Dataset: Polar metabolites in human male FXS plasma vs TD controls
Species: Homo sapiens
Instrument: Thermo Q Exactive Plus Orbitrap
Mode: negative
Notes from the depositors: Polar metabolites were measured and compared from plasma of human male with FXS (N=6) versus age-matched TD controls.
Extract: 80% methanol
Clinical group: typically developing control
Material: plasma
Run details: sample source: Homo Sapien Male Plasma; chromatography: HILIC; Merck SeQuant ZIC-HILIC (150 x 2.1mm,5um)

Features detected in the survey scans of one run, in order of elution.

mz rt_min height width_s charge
372.971 9.02 8.2e4 12 -
157.013 9.04 1.9e5 13 -
336.899 9.04 1.8e5 14 -
110.975 9.04 1.7e5 134 -
123.044 9.04 1.7e5 30 -
74.992 9.04 1.4e5 31 -
248.080 9.04 9.7e4 13 -
353.060 9.04 7.2e4 10 -
93.033 9.06 5.8e5 65 -
274.105 9.06 5.7e5 10 1
80.964 9.06 5.2e5 55 -
474.843 9.06 8.9e4 25 1
78.973 9.06 8.0e4 27 -
209.934 9.06 8.0e4 14 -
129.031 9.08 2.1e5 471 -
175.018 9.08 9.7e4 10 -
138.019 9.08 9.3e4 56 -
396.865 9.08 8.3e4 17 -
75.007 9.11 6.6e5 46 -
390.982 9.11 1.4e5 23 1
164.071 9.11 7.4e4 26 -
119.034 9.13 2.8e5 92 -
84.942 9.13 8.1e4 12 -
190.035 9.16 5.5e5 19 -
165.040 9.16 5.0e5 23 -
130.022 9.16 2.6e5 22 -
212.005 9.16 9.2e4 12 -
442.963 9.16 2.6e5 20 -
91.029 9.18 6.5e5 9 -
133.051 9.18 5.7e5 9 -
227.982 9.18 2.4e5 10 1
109.003 9.18 1.8e5 89 -
135.030 9.18 1.5e5 6 -
76.003 9.18 1.2e5 6 -
148.062 9.18 1.0e5 26 -
199.073 9.18 7.4e4 6 -
172.024 9.18 6.5e4 17 -
83.012 9.21 4.3e5 19 -
148.032 9.21 3.4e5 22 -
116.034 9.21 2.3e5 19 -
284.974 9.21 1.4e5 20 -
181.071 9.21 1.3e5 115 -
188.985 9.21 9.0e4 19 -
364.985 9.21 6.5e4 17 -
160.024 9.23 7.1e5 10 -
71.012 9.23 4.3e5 52 -
520.940 9.23 1.5e5 23 -
460.973 9.23 9.8e4 23 -
443.963 9.23 7.4e4 17 -
298.024 9.23 6.6e4 14 -
99.007 9.25 7.6e5 25 -
120.011 9.25 6.9e5 7 -
133.051 9.25 6.6e5 6 -
108.055 9.25 1.6e5 19 -
119.060 9.25 1.6e5 13 -
200.094 9.25 1.5e5 17 -
176.046 9.25 1.4e5 12 -
133.059 9.25 1.3e5 22 -
176.057 9.25 1.1e5 26 -
204.088 9.25 1.1e5 32 -
118.003 9.25 1.0e5 16 -
126.055 9.25 1.0e5 78 -
255.100 9.25 9.8e4 7 -
172.969 9.25 8.3e4 23 -
130.997 9.25 8.2e4 17 -
232.084 9.25 7.8e4 9 -
144.019 9.25 6.6e4 14 -
151.983 9.28 2.6e5 12 -
166.017 9.28 1.2e5 71 -
74.006 9.28 6.5e4 9 -
247.031 9.28 1.2e5 13 -
260.999 9.30 4.2e5 13 1
133.051 9.33 8.0e5 6 -
136.051 9.33 7.9e5 19 -
171.067 9.33 7.6e5 19 -
130.040 9.33 7.5e5 22 -
120.056 9.33 7.4e5 19 -
159.067 9.33 7.3e5 19 -
186.078 9.33 6.1e5 19 -
105.045 9.33 5.8e5 23 -
147.067 9.33 5.8e5 17 -
124.050 9.33 4.6e5 19 -
189.077 9.33 4.5e5 19 -
172.062 9.33 4.5e5 17 -
162.066 9.33 4.2e5 19 -
187.062 9.33 3.9e5 16 -
149.046 9.33 3.8e5 19 -
110.035 9.33 3.7e5 29 -
137.035 9.33 3.7e5 29 -
160.051 9.33 3.6e5 17 -
173.046 9.33 3.5e5 19 -
198.078 9.33 3.5e5 19 -
119.024 9.33 3.4e5 19 -
177.077 9.33 3.2e5 17 -
184.062 9.33 3.2e5 13 -
146.035 9.33 3.1e5 19 -
144.056 9.33 2.8e5 23 -
146.071 9.33 2.8e5 17 -
158.046 9.33 2.7e5 16 -
190.073 9.33 2.7e5 19 -
